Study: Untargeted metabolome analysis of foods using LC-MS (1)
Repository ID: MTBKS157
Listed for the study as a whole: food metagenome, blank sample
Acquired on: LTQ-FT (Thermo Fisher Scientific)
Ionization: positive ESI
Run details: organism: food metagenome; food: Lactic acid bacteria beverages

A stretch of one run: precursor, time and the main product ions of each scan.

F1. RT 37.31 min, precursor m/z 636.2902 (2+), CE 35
"212.0308","118" "228.9169","57" "422.3502","99" "440.2280","268" "478.2266","188" "513.5605","352" "514.4502","56" "522.6324","81" "565.2650","250" "604.4538","142" "618.6460","216" "619.4105","106" "622.2549","770" "623.3514","138" "627.4220","218" "650.3563","496" "651.4499","160" "707.3818","287" "794.5114","259" "795.3907","72" "814.5045","91" "832.4151","999" "833.4515","249" "923.3836","93" "1025.7031","121" "1026.5741","81" "1037.6484","115" "1038.7500","61"

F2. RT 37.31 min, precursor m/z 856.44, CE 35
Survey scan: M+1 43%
"497.1475","39" "594.2890","31" "610.4107","40" "611.3256","98" "612.3208","62" "643.3735","327" "644.3943","999" "645.4037","613" "693.4481","63" "694.4515","54" "709.7171","35" "710.4494","198" "711.4847","134"

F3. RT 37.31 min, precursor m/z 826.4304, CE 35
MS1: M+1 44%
"325.2178","135" "405.2669","122" "422.3678","198" "452.4125","100" "469.3165","68" "484.3038","127" "502.3126","999" "507.4858","209" "518.3806","86" "535.4496","505" "575.4575","143" "581.4310","69" "592.5147","317" "598.4655","96" "616.3819","654" "644.2254","129" "661.3408","191" "662.4671","65" "679.3830","212" "713.4002","468" "729.5101","90" "754.4022","95" "790.2375","115" "791.6069","98" "795.9609","78" "808.4514","816" "809.5743","350" "812.2396","118"

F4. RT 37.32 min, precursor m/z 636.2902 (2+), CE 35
"212.1176","140" "422.2679","115" "440.2198","264" "441.3605","103" "478.2015","207" "513.8736","477" "522.5398","108" "565.2487","259" "566.3267","148" "604.2098","96" "605.1501","104" "618.8319","158" "619.4370","322" "622.2943","889" "623.2773","579" "627.7188","568" "650.3396","456" "651.3888","471" "707.5173","236" "708.5582","290" "794.3603","171" "795.4036","253" "832.4507","831" "833.5203","999" "834.6257","96" "1026.5862","172" "1027.4673","121" "1125.5635","195"

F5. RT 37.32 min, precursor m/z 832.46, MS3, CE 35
"313.1989","116" "322.0363","141" "351.5130","91" "355.2297","80" "443.0963","80" "448.2923","183" "466.3849","165" "475.5790","127" "484.2532","173" "535.3611","86" "553.4055","114" "565.4219","101" "580.4730","136" "581.4913","127" "586.4462","85" "598.4623","192" "604.3715","290" "605.3307","200" "622.3361","272" "650.5432","156" "667.3405","381" "668.3968","322" "735.4890","85" "779.3268","118" "796.7623","83" "797.4127","254" "814.4360","999" "815.4287","560"

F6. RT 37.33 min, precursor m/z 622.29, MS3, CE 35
"332.4045","51" "340.2056","54" "349.3148","59" "370.4217","65" "388.2296","77" "405.7106","40" "440.2538","54" "457.1623","235" "458.1468","110" "475.2471","518" "478.4019","31" "586.6554","105" "587.4432","107" "604.3292","999" "605.3646","289" "610.3919","48"

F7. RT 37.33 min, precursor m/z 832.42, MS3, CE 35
"379.4485","84" "439.3312","97" "442.2149","82" "466.2696","115" "475.3879","97" "484.3127","427" "535.4876","364" "580.8040","310" "581.6760","125" "598.4362","270" "604.5261","240" "605.2714","252" "622.3974","260" "640.2056","96" "649.2246","225" "650.3055","206" "667.4691","420" "668.4606","902" "683.4637","124" "685.4629","372" "718.6699","94" "735.4998","165" "745.3013","103" "779.6096","133" "796.4695","274" "797.5092","213" "814.4490","999" "815.5316","748"

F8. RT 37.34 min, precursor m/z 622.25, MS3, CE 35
"388.1528","125" "412.2337","36" "440.2364","56" "457.2438","199" "458.1635","190" "474.8788","97" "475.4822","169" "586.5162","132" "587.3715","105" "604.3111","999" "605.2687","501"

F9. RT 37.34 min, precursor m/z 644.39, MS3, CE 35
"284.1120","141" "285.1271","93" "366.0831","83" "369.3505","36" "370.2506","136" "397.1429","194" "398.2277","393" "468.6243","55" "469.3629","84" "479.1182","232" "496.3317","257" "497.3305","999" "626.4734","173"

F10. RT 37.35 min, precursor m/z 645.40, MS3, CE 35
"238.1238","54" "284.0265","61" "285.1682","100" "286.3477","119" "302.8180","40" "320.1314","131" "326.1569","37" "366.0142","145" "368.0739","56" "369.3497","131" "371.4382","54" "385.2554","59" "397.1212","564" "398.2626","639" "399.2061","525" "451.4232","179" "452.2625","184" "453.4674","100" "468.0746","43" "469.3724","96" "470.2440","269" "478.4952","118" "479.4401","137" "480.4946","114" "496.3611","464" "497.4081","476" "498.2944","999" "627.4619","311"

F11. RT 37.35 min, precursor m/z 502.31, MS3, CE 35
"156.0488","73" "183.1989","164" "274.2782","628" "337.1228","149" "355.2776","999" "420.5658","146"

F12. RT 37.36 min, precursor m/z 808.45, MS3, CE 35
"325.4839","289" "448.3945","253" "466.0110","182" "484.3526","206" "490.4186","167" "491.6841","226" "548.2261","369" "562.2751","189" "564.1494","85" "573.5538","137" "597.9378","322" "598.6098","204" "609.4594","115" "627.1945","278" "661.5043","350" "662.5126","260" "686.6779","79" "694.7646","297" "695.4534","368" "711.3919","97" "780.5214","266" "790.3633","999"

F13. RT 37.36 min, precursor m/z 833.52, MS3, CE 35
"333.3004","124" "407.1784","117" "440.4510","100" "484.2678","150" "485.4285","94" "535.5087","127" "554.2880","89" "565.1741","95" "581.4857","187" "582.3887","346" "599.4135","169" "606.4171","382" "622.4424","117" "623.3458","353" "641.2659","125" "650.3385","256" "651.5002","168" "668.6252","406" "669.4991","236" "686.4664","115" "718.6303","99" "736.4316","158" "762.6214","125" "770.4648","145" "798.3239","566" "815.5356","999" "816.4797","474" "817.3270","149"

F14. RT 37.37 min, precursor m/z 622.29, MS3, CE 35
"274.2209","36" "325.1933","53" "343.1000","45" "349.3815","66" "370.3419","56" "388.2357","120" "393.9188","33" "422.2425","39" "429.7876","33" "443.3503","57" "457.3718","258" "458.1575","185" "461.1805","31" "475.3577","390" "478.1065","44" "550.8915","56" "587.2070","202" "604.3430","999" "605.3571","810"

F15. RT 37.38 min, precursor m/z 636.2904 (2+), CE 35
"212.1069","108" "229.0715","34" "422.2734","88" "440.2097","190" "478.1346","145" "513.4036","325" "522.3784","51" "537.3618","36" "565.2122","249" "604.2845","116" "605.4144","42" "618.6121","234" "622.3672","832" "627.4405","105" "650.3621","471" "707.4471","261" "735.4254","43" "776.4399","31" "794.4747","230" "814.3824","61" "815.3194","40" "832.4715","999" "923.4536","105" "1025.5074","154" "1026.6290","62" "1037.4208","115" "1043.5146","79" "1124.4381","112"

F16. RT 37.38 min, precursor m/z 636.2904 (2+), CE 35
"212.1222","86" "422.2957","122" "440.2401","208" "478.2108","144" "513.3004","277" "513.9260","175" "522.5108","88" "565.2280","223" "604.3480","151" "605.3732","75" "618.6225","286" "622.2790","958" "623.2924","162" "627.4063","381" "650.3018","527" "651.4824","145" "707.4019","204" "708.4509","80" "794.4197","231" "795.4883","86" "815.4673","69" "832.4348","999" "833.5355","350" "1025.4939","78" "1026.4813","121" "1037.3556","85" "1043.4977","83" "1124.5688","99"

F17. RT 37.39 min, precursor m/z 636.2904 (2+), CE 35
"212.0989","165" "422.2217","130" "440.1557","280" "441.2546","99" "478.2362","228" "513.6756","402" "565.2699","340" "604.3879","125" "605.4420","103" "618.7012","311" "619.5516","232" "622.3157","999" "623.2916","561" "627.5497","965" "650.3598","588" "651.4076","351" "707.3718","284" "708.4192","254" "794.3979","217" "795.3804","225" "832.4385","999" "833.4601","873" "1025.4392","122" "1026.5283","210" "1038.4803","128" "1044.4784","94" "1124.5850","104" "1125.5557","96"

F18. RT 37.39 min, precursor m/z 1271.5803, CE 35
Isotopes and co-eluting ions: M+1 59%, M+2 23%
"622.3257","39" "832.5545","238" "905.4958","31" "923.5220","41" "1025.6437","81" "1026.5990","52" "1037.8467","31" "1043.4690","999" "1106.6117","47" "1107.5212","54" "1124.5679","95" "1236.6616","46" "1253.5435","172" "1254.5244","109"

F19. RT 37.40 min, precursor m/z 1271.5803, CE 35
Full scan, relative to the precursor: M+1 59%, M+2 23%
"622.2874","35" "650.3727","41" "832.4394","316" "833.4093","85" "905.4420","33" "923.4856","78" "1025.6600","55" "1026.4797","76" "1037.4739","58" "1043.4915","999" "1044.5322","358" "1106.6484","32" "1107.4937","33" "1124.5432","108" "1125.6538","42" "1236.5367","71" "1253.5464","134" "1254.5486","241" "1255.5259","50"

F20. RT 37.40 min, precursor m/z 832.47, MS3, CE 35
"355.2847","63" "370.4093","77" "407.1685","70" "440.2500","107" "457.4301","135" "458.2394","65" "466.2819","120" "484.2003","244" "553.0688","166" "554.3030","87" "563.3182","153" "580.7571","68" "581.4518","325" "598.3355","423" "604.2803","206" "605.2784","118" "622.3238","201" "632.2839","57" "649.6686","133" "650.5579","163" "667.4039","479" "668.3109","356" "685.3115","179" "745.3940","119" "796.5719","191" "797.3322","117" "814.4011","999" "815.4808","417"

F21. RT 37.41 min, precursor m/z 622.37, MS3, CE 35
"370.1659","39" "388.2153","97" "429.6097","51" "440.1953","111" "447.3977","41" "457.2134","197" "458.3994","83" "461.3871","32" "475.3238","382" "568.4449","59" "586.2607","62" "587.2979","204" "604.2519","999" "605.2156","697"

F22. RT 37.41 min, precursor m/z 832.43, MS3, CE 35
"331.0742","46" "397.1926","82" "458.1412","48" "466.0627","87" "484.2932","182" "517.4722","47" "535.3088","95" "553.3842","103" "563.4557","54" "581.3049","148" "586.4702","100" "598.4953","182" "604.4930","78" "605.3830","120" "622.2347","274" "632.3691","81" "649.7726","124" "650.4545","109" "667.4413","386" "668.4391","420" "685.3406","55" "745.4288","62" "769.3920","56" "778.9228","62" "796.4283","144" "797.3067","57" "814.4058","999" "815.3826","410"

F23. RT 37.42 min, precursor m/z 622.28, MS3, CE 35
"325.1566","36" "331.2703","43" "343.2119","44" "349.2312","41" "369.8647","53" "388.1561","104" "439.1795","65" "440.2440","62" "457.3193","229" "458.2061","210" "475.2069","545" "478.2949","41" "586.2296","255" "587.2424","40" "604.3317","999" "605.3381","730"

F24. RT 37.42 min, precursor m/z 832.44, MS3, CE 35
"331.1893","88" "351.2553","107" "355.4604","74" "363.1421","71" "424.4435","75" "442.4132","120" "448.3498","120" "466.3882","171" "475.5127","91" "484.4375","153" "519.7095","122" "535.3928","195" "581.2760","408" "598.4247","281" "604.2475","303" "622.4490","459" "649.4485","153" "650.3244","149" "667.4247","372" "668.2853","608" "685.4468","283" "735.6164","74" "745.3522","74" "786.2563","92" "796.6032","120" "797.3589","296" "814.4706","999" "815.4035","629"

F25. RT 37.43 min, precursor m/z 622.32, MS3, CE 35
"226.0187","35" "331.0927","37" "349.2448","83" "388.3203","88" "394.4396","32" "439.2714","33" "457.1880","110" "458.1702","126" "475.2385","267" "568.5445","47" "586.4589","35" "587.2358","201" "604.2621","999" "605.3401","743"

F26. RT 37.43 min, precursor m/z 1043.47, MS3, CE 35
"422.4124","59" "462.4319","35" "598.2467","34" "622.4054","69" "660.5617","38" "677.3145","51" "695.4828","77" "792.5901","54" "809.4062","53" "814.4808","73" "832.4229","999" "861.5127","58" "878.3333","50" "879.5336","50" "896.3862","69" "946.3232","40" "1007.4347","69" "1008.3281","44" "1025.4683","213" "1026.5750","201"

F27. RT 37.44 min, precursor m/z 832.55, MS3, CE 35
"407.4269","130" "438.4781","155" "442.3481","84" "448.3041","183" "457.2977","151" "466.2593","217" "478.3990","215" "484.5521","226" "535.2731","169" "548.4130","165" "553.3752","89" "562.9948","101" "580.6928","136" "581.3649","572" "598.5757","227" "604.5026","786" "605.4194","480" "622.3662","352" "649.5682","142" "667.5434","422" "668.3638","764" "685.4639","182" "745.5146","97" "779.5545","122" "796.6721","149" "797.4915","288" "814.3885","999" "815.2251","791"

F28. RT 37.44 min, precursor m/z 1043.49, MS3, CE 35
"484.3753","38" "605.3315","39" "622.1533","45" "677.3668","54" "695.3936","52" "792.2164","51" "809.4071","79" "814.4436","61" "815.3580","49" "832.4021","999" "860.4296","46" "861.5216","39" "862.5900","41" "878.5490","33" "879.4563","56" "896.6034","104" "946.3997","47" "1007.3926","42" "1025.5162","213" "1026.5164","261"

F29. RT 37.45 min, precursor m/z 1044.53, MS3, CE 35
"405.3186","48" "406.5403","65" "449.5089","93" "462.8784","93" "466.5725","70" "475.1199","52" "548.6721","82" "566.3521","66" "599.2762","94" "604.7092","100" "667.4460","55" "678.6400","119" "696.5110","167" "776.4280","212" "792.8940","102" "810.2750","502" "814.6947","52" "815.4325","278" "816.4470","53" "832.4363","356" "833.4957","999" "879.5316","78" "880.5031","83" "897.6035","148" "991.4988","196" "1009.5525","88" "1026.5167","437" "1027.4772","438"

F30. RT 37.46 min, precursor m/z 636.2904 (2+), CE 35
"212.0882","103" "422.3190","100" "440.2800","157" "478.2697","148" "513.2603","225" "513.8909","94" "522.3944","50" "537.2753","36" "565.2275","208" "604.3092","167" "605.2353","72" "618.5297","270" "622.2975","806" "627.3547","160" "650.3306","460" "707.3627","227" "735.5456","34" "794.4515","258" "814.4431","102" "815.4184","36" "832.4171","999" "923.4256","92" "1025.4926","142" "1026.5018","84" "1037.5406","114" "1043.4561","83" "1106.5385","37" "1124.4667","137"

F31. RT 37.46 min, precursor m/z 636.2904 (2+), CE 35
"212.0719","122" "422.2594","130" "440.2166","226" "478.1908","206" "513.5267","324" "565.2648","211" "604.3156","121" "605.2524","87" "618.5817","171" "619.3267","105" "622.2922","999" "623.4179","138" "627.3808","307" "650.3974","559" "651.4023","200" "707.3235","265" "708.3777","83" "794.4412","253" "795.4457","88" "814.4629","80" "815.4745","81" "832.4088","989" "833.4246","308" "923.4479","88" "1025.5283","103" "1026.5002","111" "1043.4315","86" "1124.4609","101"

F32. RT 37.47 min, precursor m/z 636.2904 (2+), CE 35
"212.0635","132" "422.2266","118" "440.1207","322" "478.2522","203" "513.2919","164" "514.0455","337" "565.3425","228" "566.3290","129" "604.2764","122" "618.7080","267" "619.4399","260" "622.2853","999" "623.2817","406" "627.2451","345" "627.9443","578" "650.3986","469" "651.3895","327" "707.3749","262" "708.5525","154" "794.4370","253" "795.3607","249" "815.4841","154" "832.4224","905" "833.4108","922" "834.5297","106" "1026.5142","153" "1037.5618","127" "1125.5781","170"

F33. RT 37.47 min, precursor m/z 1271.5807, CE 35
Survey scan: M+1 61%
"650.4337","46" "832.4256","247" "923.5818","50" "1025.5396","56" "1026.4878","60" "1037.4940","48" "1043.4507","999" "1106.4843","37" "1107.5071","36" "1124.4841","93" "1235.5544","36" "1236.5546","37" "1253.5784","149" "1254.5101","119"

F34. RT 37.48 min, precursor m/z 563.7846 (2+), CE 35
"246.0486","61" "324.1988","92" "330.2408","49" "340.2665","32" "342.1208","70" "409.3334","48" "423.0860","53" "437.4045","52" "445.1671","32" "453.1591","76" "455.3117","36" "471.2333","390" "472.3692","73" "497.7114","127" "530.2831","63" "540.2712","561" "545.9647","33" "552.2860","265" "554.8292","88" "569.3909","176" "655.6423","74" "656.5142","651" "785.3268","169" "880.9444","43" "881.6085","227" "976.5584","103" "994.4680","999"

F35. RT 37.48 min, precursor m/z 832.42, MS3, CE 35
"337.0771","82" "370.3226","73" "407.2885","65" "442.1957","54" "466.3984","201" "484.2090","219" "535.1786","61" "553.3246","258" "565.2786","102" "569.2437","63" "581.4387","340" "598.4669","143" "604.3815","275" "605.2906","156" "622.1448","314" "632.2650","75" "640.4756","57" "650.3358","235" "667.3999","256" "668.3152","424" "685.4013","270" "703.5516","59" "745.3436","105" "779.3208","76" "796.2019","131" "797.5311","279" "814.4330","999" "815.4952","380"

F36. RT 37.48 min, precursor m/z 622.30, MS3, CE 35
"331.1387","79" "349.0820","81" "370.2808","43" "388.2053","149" "439.1678","50" "440.0691","79" "457.1817","248" "458.2967","128" "475.2650","430" "478.2356","39" "547.6478","58" "569.1137","50" "586.2026","93" "587.2788","132" "604.2695","999" "605.3325","815"

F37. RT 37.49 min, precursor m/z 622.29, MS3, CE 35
"244.1015","47" "325.1971","32" "349.0598","43" "388.1251","42" "439.2932","57" "440.2063","119" "457.2687","365" "458.2429","97" "461.1486","64" "475.2458","290" "478.5090","55" "569.1945","38" "586.3816","170" "587.3153","98" "604.3190","999" "605.3845","919"

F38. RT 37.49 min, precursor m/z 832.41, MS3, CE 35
"466.2927","136" "480.2206","67" "484.2584","240" "523.3156","102" "525.6193","79" "535.3573","171" "552.9302","168" "565.2748","104" "580.6988","65" "581.3538","262" "598.4243","130" "604.3342","184" "605.3713","163" "622.4345","246" "632.2319","76" "649.4385","92" "650.4688","123" "664.3289","108" "667.4936","387" "668.4975","486" "685.4367","263" "735.2923","114" "745.2701","116" "778.8394","91" "796.4739","243" "797.3920","181" "814.3730","999" "815.4495","488"

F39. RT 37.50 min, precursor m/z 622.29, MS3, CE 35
"244.0541","41" "349.1580","53" "370.2964","40" "388.2529","121" "439.2239","50" "440.2230","124" "457.2615","300" "458.3473","157" "475.4316","330" "478.2173","52" "569.3338","58" "586.3371","155" "587.2126","65" "604.3295","999" "605.3384","735"

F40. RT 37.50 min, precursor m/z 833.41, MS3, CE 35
"452.4984","81" "457.5285","87" "460.8027","77" "466.5415","86" "484.0933","193" "485.2900","206" "554.2246","116" "563.7646","110" "581.4045","216" "582.2473","149" "587.4546","131" "598.3441","166" "604.5670","262" "605.4058","206" "622.2770","283" "623.2129","142" "640.4431","82" "650.4208","326" "667.3737","224" "668.3631","472" "669.4638","190" "685.4606","154" "686.4756","77" "745.4698","88" "797.2905","171" "814.3846","419" "815.4763","999" "816.4797","457"

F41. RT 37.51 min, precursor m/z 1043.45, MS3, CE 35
"462.3622","42" "622.3821","45" "660.6058","56" "677.5272","42" "695.2823","41" "791.6600","47" "792.5294","55" "809.5388","108" "814.4453","63" "832.4196","999" "843.7638","45" "878.5814","52" "879.4171","62" "896.5946","122" "1007.6484","80" "1025.6560","306" "1026.5552","294"

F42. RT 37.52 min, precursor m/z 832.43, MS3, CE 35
"295.2993","122" "306.1784","230" "353.1065","112" "388.1531","234" "420.5985","163" "448.3285","120" "457.5553","111" "484.3520","136" "535.3700","281" "542.1072","114" "547.3397","143" "553.1804","163" "569.1520","189" "570.4599","162" "580.9964","499" "598.6935","611" "604.4196","128" "622.2978","178" "650.7348","112" "667.5486","336" "668.4125","427" "685.6520","209" "745.2407","357" "761.3047","185" "796.5848","686" "797.4899","202" "814.2153","999" "815.4571","657"

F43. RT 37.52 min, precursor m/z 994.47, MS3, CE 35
"437.1884","63" "550.4642","38" "566.2916","140" "637.3762","54" "665.6344","53" "752.6298","52" "764.2604","51" "778.5635","195" "847.3956","87" "861.5233","100" "863.0988","45" "865.5870","75" "877.5878","45" "881.5194","92" "889.4464","32" "895.5240","45" "907.6284","34" "958.5724","58" "976.5991","999"

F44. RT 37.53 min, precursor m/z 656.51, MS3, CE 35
"340.3091","36" "411.2053","117" "454.4616","32" "472.3158","170" "495.9983","59" "506.3223","149" "524.3878","999" "569.4875","48" "638.5711","62" "639.3698","191"

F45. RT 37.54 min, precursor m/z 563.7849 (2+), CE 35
"246.2499","32" "324.1606","69" "330.2888","37" "342.0806","46" "409.2905","67" "423.1682","31" "437.3462","68" "453.2843","56" "455.1957","46" "471.2220","314" "472.3163","59" "497.8359","93" "522.1357","31" "530.2681","50" "540.2569","542" "552.2747","272" "554.8427","117" "569.3533","183" "638.8452","32" "655.3006","35" "656.3891","557" "785.3069","181" "881.3768","218" "976.4863","108" "994.4937","999"

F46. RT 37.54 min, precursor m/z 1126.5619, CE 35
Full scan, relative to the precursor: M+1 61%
"437.2882","32" "455.4669","35" "524.2802","66" "552.4436","54" "569.4094","651" "635.2620","62" "653.4014","44" "656.3881","340" "766.3498","45" "785.4224","65" "863.3939","63" "881.1589","37" "881.8114","49" "889.5033","48" "898.3842","51" "966.5956","33" "976.4368","316" "994.4508","999" "1090.5771","35" "1108.5725","134" "1109.4808","128"

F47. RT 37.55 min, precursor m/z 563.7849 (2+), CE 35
"246.2177","40" "324.2420","107" "330.2079","41" "342.2169","41" "409.2281","68" "423.2006","37" "437.3146","78" "453.1987","88" "455.2933","62" "471.2371","416" "472.3361","99" "498.0212","113" "530.4207","54" "540.2557","560" "541.2391","86" "552.3301","280" "554.9045","85" "569.4286","58" "570.4445","35" "656.3884","531" "657.4339","124" "785.4408","165" "786.3672","46" "881.3750","240" "882.4780","72" "976.4131","51" "994.5107","999" "995.5015","303"

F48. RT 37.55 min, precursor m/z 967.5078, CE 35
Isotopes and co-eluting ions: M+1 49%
"492.2581","42" "494.4033","87" "569.4106","302" "605.3336","70" "623.3904","33" "626.3533","273" "649.5471","33" "704.2811","150" "722.4827","159" "732.5120","44" "736.4269","32" "755.3244","166" "760.3981","48" "807.5355","71" "817.4417","148" "835.5319","999" "949.4578","116" "950.4472","169"

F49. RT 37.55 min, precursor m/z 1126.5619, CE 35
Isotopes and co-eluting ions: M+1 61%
"437.3508","55" "524.3250","41" "552.3033","92" "569.3482","630" "570.3599","92" "653.4466","46" "656.3301","290" "657.4019","48" "785.3972","89" "863.5006","33" "881.4734","90" "898.5326","82" "976.5039","249" "977.5762","78" "994.5322","999" "995.5159","276" "1108.5552","80" "1109.4824","147" "1110.5548","40"

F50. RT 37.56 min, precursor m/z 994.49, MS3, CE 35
"322.5863","35" "437.3879","57" "453.3637","56" "506.0457","37" "538.1664","34" "566.3221","189" "617.3970","32" "635.5271","53" "665.7688","33" "671.3860","95" "734.6055","67" "752.6544","43" "764.5702","33" "778.7424","68" "847.6187","34" "861.4989","138" "863.3425","115" "865.6740","81" "881.5670","126" "889.3259","129" "897.7606","31" "907.5558","100" "958.3912","111" "966.5524","101" "976.5892","999"

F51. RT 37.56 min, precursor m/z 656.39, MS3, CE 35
"340.3609","44" "411.3128","87" "455.4648","50" "472.3282","260" "496.4630","82" "506.3043","137" "524.4129","999" "569.5196","54" "621.3770","43" "639.3315","233"
